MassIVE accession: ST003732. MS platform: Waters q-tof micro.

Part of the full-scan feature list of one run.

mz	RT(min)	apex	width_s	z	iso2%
795.505	3.73	2.5e3	3	-	-
770.553	3.73	1.9e3	2	-	-
769.571	3.73	2.8e3	3	-	-
730.685	3.73	1.6e3	3	-	-
492.485	3.73	1.5e3	1	-	-
750.551	3.73	1.5e3	2	-	-
654.534	3.74	6.4e3	2	1	-
708.556	3.74	3.0e3	4	1	-
788.592	3.74	2.8e3	2	-	-
897.548	3.74	1.6e3	5	-	-
861.553	3.74	1.0e4	4	1	18
878.575	3.74	6.1e3	6	-	-
672.542	3.74	5.2e3	3	1	-
734.562	3.74	4.8e3	5	-	-
712.493	3.74	3.1e3	3	1	30
673.537	3.74	2.3e3	2	-	-
730.786	3.74	1.5e3	3	-	-
748.518	3.74	1.4e3	3	1	64
883.533	3.74	2.5e3	4	1	-
510.486	3.74	1.5e3	2	-	-
829.558	3.75	1.0e4	9	-	-
796.509	3.75	1.8e3	1	-	-
790.522	3.75	1.5e3	1	-	-
871.550	3.75	1.4e3	2	-	-
652.538	3.75	2.9e3	6	1	-
928.594	3.75	2.6e3	3	-	-
662.476	3.75	2.2e3	3	1	19
879.571	3.75	2.1e3	2	-	-
841.561	3.75	2.0e3	3	-	-
1130.293	3.75	1.5e3	3	1	-
836.539	3.75	3.4e3	3	-	-
776.559	3.75	1.4e3	3	-	-
814.544	3.76	1.1e4	3	1	-
854.571	3.76	5.0e3	6	-	-
847.531	3.76	3.4e3	7	1	-
816.562	3.76	2.6e3	1	-	-
756.792	3.76	1.4e3	1	-	-
765.568	3.76	3.8e3	2	-	-
703.572	3.76	3.4e3	3	-	-
810.583	3.76	3.1e3	3	-	-
741.568	3.76	1.7e3	2	-	-
840.553	3.77	3.2e3	3	-	-
815.610	3.77	1.8e3	5	-	-
912.561	3.77	1.7e3	2	-	-
840.561	3.77	3.7e3	3	-	-
688.527	3.77	3.1e3	2	-	-
723.544	3.77	2.8e3	2	-	-
756.811	3.77	1.5e3	2	-	-
810.597	3.77	4.2e3	5	-	-
790.574	3.78	9.3e3	4	-	-
740.557	3.78	4.8e3	3	-	-
703.565	3.78	3.3e3	3	-	-
770.560	3.78	1.6e3	2	-	-
805.560	3.78	1.4e3	3	-	-
814.606	3.78	3.2e3	2	-	-
613.520	3.78	2.7e3	4	-	-
896.546	3.78	2.5e3	6	-	-
840.537	3.78	2.1e3	1	-	-
760.495	3.78	1.9e3	4	-	-
904.586	3.78	1.7e3	2	-	-
736.586	3.78	1.6e3	3	-	-
689.544	3.78	1.4e3	2	-	-
846.527	3.78	6.5e3	11	-	-
677.560	3.78	6.1e3	3	1	-
791.577	3.79	4.9e3	4	-	-
741.525	3.79	1.6e3	5	-	-
735.579	3.79	1.4e3	4	-	-
706.550	3.79	2.0e3	1	-	-
776.577	3.79	1.7e3	2	-	-
818.511	3.79	7.9e3	2	1	-
714.540	3.79	2.7e3	1	-	-
597.489	3.79	1.8e3	2	1	-
903.602	3.79	1.4e3	3	-	-
688.497	3.80	1.2e4	3	1	12
680.547	3.80	9.9e3	3	1	12
698.558	3.80	9.6e3	2	1	10
870.536	3.80	3.0e3	8	1	-
518.493	3.80	2.4e3	1	1	-
810.522	3.80	1.6e3	5	-	-
837.554	3.80	1.4e3	2	-	-
720.540	3.80	1.0e4	3	1	-
736.515	3.80	3.5e3	3	1	-
722.517	3.80	1.5e3	2	-	-
864.616	3.82	1.5e3	3	-	-
720.494	3.83	3.4e3	3	1	-
313.275	3.83	2.6e3	4	1	-
743.535	3.83	1.7e3	8	-	-
844.529	3.83	7.1e3	8	1	-
726.506	3.83	5.1e3	4	-	-
814.597	3.83	4.2e3	4	1	-
662.510	3.83	3.8e3	3	1	-
896.540	3.83	2.8e3	4	-	-
102.128	3.83	2.1e3	24	-	-
797.515	3.83	1.5e3	4	-	-
814.543	3.84	6.9e3	4	1	-
862.551	3.84	3.1e3	3	-	-
576.502	3.84	2.8e3	3	-	-
796.506	3.84	2.2e3	3	-	-
777.554	3.84	2.0e3	3	-	-
760.520	3.84	1.6e3	2	-	-
738.524	3.84	9.9e3	2	-	-
706.530	3.84	6.4e3	4	1	-
879.579	3.84	2.6e3	5	-	-
740.577	3.84	1.9e3	2	-	-
822.524	3.84	1.7e3	2	-	-
741.553	3.84	1.6e3	2	-	-
777.567	3.85	2.1e3	2	-	-
715.539	3.85	1.5e3	2	-	-
750.510	3.85	1.5e3	3	-	-
920.559	3.85	1.4e3	4	1	-
727.512	3.85	2.9e3	3	-	-
770.496	3.85	1.5e3	3	-	-
746.514	3.86	5.0e3	4	1	-
796.518	3.86	2.6e3	2	-	-
760.566	3.86	2.6e3	5	-	-
847.526	3.86	2.2e3	2	1	-
797.546	3.86	2.0e3	3	-	-
603.528	3.86	1.9e3	3	-	-
340.294	3.86	3.2e3	3	-	-
536.505	3.86	3.0e3	3	-	-
786.594	3.86	1.5e3	1	-	-
736.587	3.86	9.4e3	3	1	-
790.565	3.86	6.9e3	3	-	-
730.466	3.86	1.8e3	3	-	-
798.543	3.86	1.8e3	3	-	-
911.561	3.86	1.7e3	3	-	-
711.542	3.87	7.1e3	3	1	-
909.547	3.87	3.8e3	4	-	-
797.529	3.87	2.2e3	2	-	-
840.626	3.87	1.4e3	2	-	-
776.554	3.87	5.5e3	4	-	-
905.593	3.87	5.4e3	5	1	-
775.550	3.87	4.4e3	5	-	-
788.512	3.87	2.3e3	3	-	-
1192.793	3.87	1.4e3	3	1	-
844.586	3.88	4.3e3	3	1	-
625.518	3.88	2.2e3	7	-	-
817.589	3.88	2.1e3	2	1	-
890.549	3.88	1.4e3	3	-	-
835.592	3.88	3.5e3	2	-	-
904.590	3.88	9.2e3	4	-	-
478.461	3.88	2.7e3	2	-	-
734.564	3.88	2.4e3	2	-	-
814.612	3.88	1.7e3	4	-	-
563.505	3.89	2.3e3	3	1	-
786.504	3.89	2.1e3	2	-	-
789.535	3.89	1.9e3	3	-	-
873.548	3.89	7.9e3	3	1	13
639.533	3.89	5.8e3	5	1	18
776.522	3.89	5.0e3	2	1	-
880.583	3.89	3.2e3	4	1	-
890.581	3.89	3.0e3	3	-	-
844.601	3.89	2.4e3	2	-	-
776.571	3.89	2.2e3	2	-	-
747.538	3.89	1.5e3	2	-	-
847.516	3.89	1.5e3	2	-	-
688.495	3.89	7.9e3	3	1	-
899.565	3.89	2.5e3	6	-	-
774.570	3.89	2.2e3	1	-	-
698.556	3.89	2.2e3	3	-	-
916.593	3.89	1.9e3	2	-	-
891.573	3.89	1.6e3	3	-	-
895.532	3.89	1.4e3	2	-	-
816.585	3.90	6.4e3	3	-	-
855.571	3.90	3.7e3	5	-	-
872.547	3.90	6.9e3	5	-	-
786.582	3.91	2.6e3	5	-	-
840.615	3.91	2.1e3	6	-	-
637.555	3.91	1.7e3	5	-	-
900.567	3.91	1.5e3	4	1	-
792.549	3.91	3.0e3	3	-	-
786.516	3.91	2.3e3	2	-	-
734.571	3.91	1.8e3	2	1	-
736.490	3.91	1.6e3	4	-	-
808.500	3.91	2.6e3	3	-	-
849.547	3.91	2.3e3	5	-	-
897.588	3.91	1.5e3	4	1	-
589.519	3.92	6.6e3	6	1	15
756.481	3.92	4.5e3	3	-	-
808.510	3.92	3.5e3	2	1	-
585.526	3.92	2.4e3	3	1	-
866.570	3.92	1.6e3	6	-	-
775.582	3.92	1.4e3	2	-	-
702.480	3.92	3.7e3	3	1	-
845.554	3.92	2.5e3	2	-	-
704.566	3.92	2.0e3	1	-	-
611.541	3.93	8.6e3	3	1	-
871.563	3.93	6.1e3	4	-	-
715.574	3.93	3.4e3	2	-	-
810.525	3.93	1.6e3	3	-	-
816.557	3.93	9.4e3	3	-	-
882.593	3.93	1.6e3	2	-	-
817.548	3.94	3.6e3	2	-	-
597.488	3.94	2.1e3	3	1	-
843.571	3.94	1.6e3	2	-	-
760.504	3.94	3.6e3	2	-	-
860.598	3.94	2.0e3	2	-	-
680.547	3.94	1.5e3	2	1	-
748.537	3.94	1.5e3	1	-	-
834.519	3.94	3.1e3	3	-	-
783.501	3.94	2.8e3	2	1	-
698.557	3.94	1.6e3	3	-	-
1199.778	3.95	9.2e3	2	-	-
689.554	3.95	3.5e3	2	-	-
872.576	3.95	2.0e3	2	-	-
818.558	3.95	1.8e3	3	-	-
801.571	3.95	1.7e3	4	-	-
777.558	3.95	2.6e3	2	-	-
735.565	3.95	2.6e3	2	-	-
817.593	3.95	2.3e3	1	-	-
629.534	3.95	2.2e3	3	-	-
787.508	3.95	1.8e3	7	-	-
505.484	3.95	1.8e3	3	-	-
823.584	3.95	1.5e3	2	-	-
836.543	3.96	3.0e3	6	-	-
728.544	3.96	2.8e3	1	-	-
835.538	3.96	2.4e3	2	-	-
653.545	3.96	1.7e3	2	-	-
842.589	3.96	1.4e3	2	-	-
782.494	3.96	3.6e3	5	-	-
338.342	3.96	2.8e3	24	-	-
802.609	3.96	2.1e3	2	-	-
774.546	3.96	1.8e3	2	-	-
789.556	3.96	1.7e3	1	-	-
742.551	3.96	4.9e3	4	-	-
504.477	3.96	3.6e3	3	-	-
762.536	3.96	2.6e3	3	1	-
818.576	3.96	2.3e3	2	-	-
776.557	3.97	6.2e3	3	-	-
728.516	3.97	4.0e3	4	1	-
786.508	3.97	3.9e3	2	-	-
666.538	3.97	2.4e3	1	-	-
862.547	3.97	2.1e3	6	-	-
829.678	3.97	1.8e3	3	1	-
734.566	3.97	6.9e3	4	-	-
712.527	3.97	4.7e3	5	1	-
623.505	3.97	3.7e3	4	-	-
836.535	3.97	2.8e3	1	1	-
563.504	3.97	5.3e3	3	1	-
636.495	3.98	3.0e3	3	1	-
788.561	3.98	2.7e3	2	-	-
806.699	3.98	1.5e3	2	-	-
688.487	3.99	4.1e3	3	-	-
722.564	3.99	2.0e3	5	-	-
812.596	3.99	1.9e3	2	-	-
792.587	4.00	9.6e3	3	1	-
772.529	4.00	9.0e3	3	1	25
928.593	4.00	9.0e3	3	1	-
786.582	4.00	2.9e3	2	-	-
786.514	4.00	2.6e3	3	-	-
665.550	4.00	1.9e3	1	-	-
889.560	4.00	1.7e3	2	-	-
736.511	4.00	1.4e3	3	-	-
816.561	4.00	7.9e3	8	-	-
721.550	4.00	3.9e3	4	-	-
778.616	4.00	3.7e3	3	1	-
748.551	4.00	3.1e3	3	-	-
623.387	4.00	2.5e3	2	1	-
575.501	4.00	2.5e3	4	-	-
795.503	4.00	2.0e3	8	-	-
735.516	4.00	1.4e3	5	-	-
760.582	4.00	8.7e3	3	-	-
754.531	4.00	4.7e3	5	1	-
534.487	4.00	4.2e3	2	1	-
847.538	4.00	3.7e3	4	-	-
802.555	4.00	2.9e3	2	-	-
574.479	4.00	2.8e3	3	-	-
821.522	4.00	2.5e3	2	-	-
575.493	4.00	2.5e3	2	-	-
905.602	4.00	2.1e3	2	-	-
161.133	4.00	1.8e3	2	-	-
789.567	4.00	1.5e3	2	-	-
814.543	4.01	8.3e3	4	1	-
909.549	4.01	6.1e3	3	1	-
866.639	4.01	1.5e3	1	-	-
937.559	4.01	1.4e3	2	-	-
739.554	4.01	1.4e3	1	-	-
823.550	4.01	1.4e3	1	-	-
734.511	4.01	1.7e3	3	-	-
846.613	4.01	1.5e3	2	-	-
777.613	4.01	6.3e3	2	-	-
864.625	4.01	4.9e3	4	-	-
715.546	4.01	4.6e3	2	-	-
184.074	4.02	1.0e4	14	1	-
807.027	4.02	6.6e3	1	-	-
890.640	4.02	2.9e3	4	-	-
870.605	4.02	2.6e3	1	-	-
832.498	4.02	2.1e3	5	-	-
655.555	4.02	1.7e3	3	-	-
756.480	4.02	1.7e3	2	-	-
896.542	4.02	7.6e3	3	1	-
666.645	4.02	2.3e3	2	-	-
802.534	4.02	1.8e3	2	1	-
812.568	4.02	1.6e3	2	-	-
909.606	4.02	1.6e3	2	-	-
908.615	4.02	3.3e3	3	-	-
873.548	4.02	2.5e3	8	-	-
914.605	4.02	2.3e3	1	-	-
816.596	4.03	2.9e3	3	-	-
870.620	4.03	1.5e3	2	-	-
786.540	4.03	3.6e3	1	1	-
803.620	4.03	2.1e3	4	-	-
883.526	4.03	1.5e3	5	-	-
768.493	4.04	5.3e3	3	-	-
922.557	4.04	5.0e3	4	1	19
871.547	4.04	7.9e3	6	-	-
882.598	4.05	1.6e3	2	-	-
769.544	4.05	1.5e3	3	-	-
767.557	4.05	1.0e4	1	-	-
930.607	4.05	6.0e3	4	1	20
769.501	4.05	2.4e3	1	-	-
748.572	4.05	1.7e3	2	-	-
802.545	4.05	1.5e3	2	-	-
832.847	4.05	1.4e3	4	-	-
733.549	4.05	8.5e3	5	-	-
878.567	4.05	3.2e3	2	-	-
832.882	4.05	2.9e3	2	-	-
913.579	4.06	1.0e4	6	1	18
861.551	4.06	8.4e3	3	1	-
872.543	4.06	4.8e3	10	-	-
786.591	4.06	2.5e3	4	-	-
767.535	4.06	7.8e3	1	1	-
906.597	4.06	4.2e3	4	-	-
878.579	4.06	4.1e3	3	-	-
891.639	4.06	1.9e3	4	1	-
782.492	4.06	1.8e3	5	-	-
742.597	4.06	1.5e3	2	-	-
822.591	4.06	2.9e3	3	-	-
615.533	4.06	2.4e3	4	-	-
506.491	4.07	3.3e3	2	1	-
754.518	4.07	3.0e3	2	-	-
726.508	4.07	2.9e3	3	-	-
1181.752	4.07	1.5e3	3	-	-
686.556	4.07	1.2e4	2	1	-
831.570	4.07	1.1e4	10	-	-
736.583	4.07	9.7e3	3	1	10
846.596	4.07	4.3e3	5	1	-
339.289	4.07	2.4e3	2	-	-
729.553	4.07	1.9e3	3	-	-
371.359	4.07	1.5e3	1	-	-
719.573	4.07	8.3e3	2	-	-
676.495	4.07	3.6e3	2	1	-
768.564	4.07	3.4e3	2	-	-
709.541	4.07	3.1e3	3	-	-
760.596	4.07	1.4e3	2	-	-
802.594	4.07	1.4e3	3	-	-
556.530	4.08	8.4e3	3	1	14
846.535	4.08	7.8e3	12	1	-
768.532	4.08	3.0e3	1	-	-
814.563	4.08	2.9e3	3	-	-
812.592	4.08	2.2e3	2	-	-
768.579	4.08	2.1e3	2	-	-
524.500	4.08	2.1e3	3	1	-
339.287	4.08	1.9e3	6	-	-
800.557	4.08	1.8e3	4	-	-
755.530	4.08	1.4e3	1	-	-
702.535	4.08	7.7e3	3	-	-
818.602	4.08	4.2e3	3	-	-
724.512	4.08	3.2e3	4	-	-
712.522	4.08	2.8e3	3	-	-
715.503	4.08	2.1e3	4	-	-
607.393	4.08	2.0e3	3	1	-
805.593	4.09	6.2e3	2	-	-
705.577	4.09	4.1e3	3	-	-
817.558	4.09	3.1e3	4	-	-
796.516	4.09	2.3e3	2	-	-
808.505	4.09	2.2e3	6	-	-
774.540	4.09	1.9e3	3	-	-
802.547	4.09	1.6e3	1	-	-
847.533	4.09	3.6e3	5	1	-
750.597	4.09	2.2e3	3	-	-
822.517	4.09	1.8e3	2	-	-
774.521	4.09	1.7e3	4	1	-
820.517	4.10	6.5e3	5	-	-
793.547	4.10	5.3e3	3	-	-
338.342	4.10	3.5e3	7	-	-
812.545	4.10	3.3e3	3	1	-
861.622	4.10	1.8e3	1	-	-
781.533	4.10	1.8e3	3	-	-
739.538	4.10	1.8e3	4	-	-
814.606	4.10	1.5e3	6	-	-
829.635	4.10	1.4e3	3	-	-
725.549	4.10	3.7e3	4	1	-
819.603	4.10	2.4e3	5	-	-
840.619	4.10	1.9e3	4	-	-
763.600	4.10	1.6e3	4	-	-
899.553	4.10	1.5e3	6	1	-
714.567	4.10	1.4e3	2	-	-
605.315	4.10	7.3e3	2	1	-
724.521	4.10	1.8e3	3	-	-
678.552	4.10	1.8e3	2	-	-
700.562	4.10	1.7e3	3	-	-
417.163	4.10	1.7e3	1	-	-
798.538	4.10	1.6e3	3	-	-
708.262	4.11	5.0e3	3	1	56
702.498	4.11	4.3e3	3	1	-
768.540	4.11	3.1e3	1	-	-
823.533	4.11	1.6e3	5	1	-
679.567	4.11	1.5e3	2	-	-
623.327	4.11	1.4e3	3	-	-
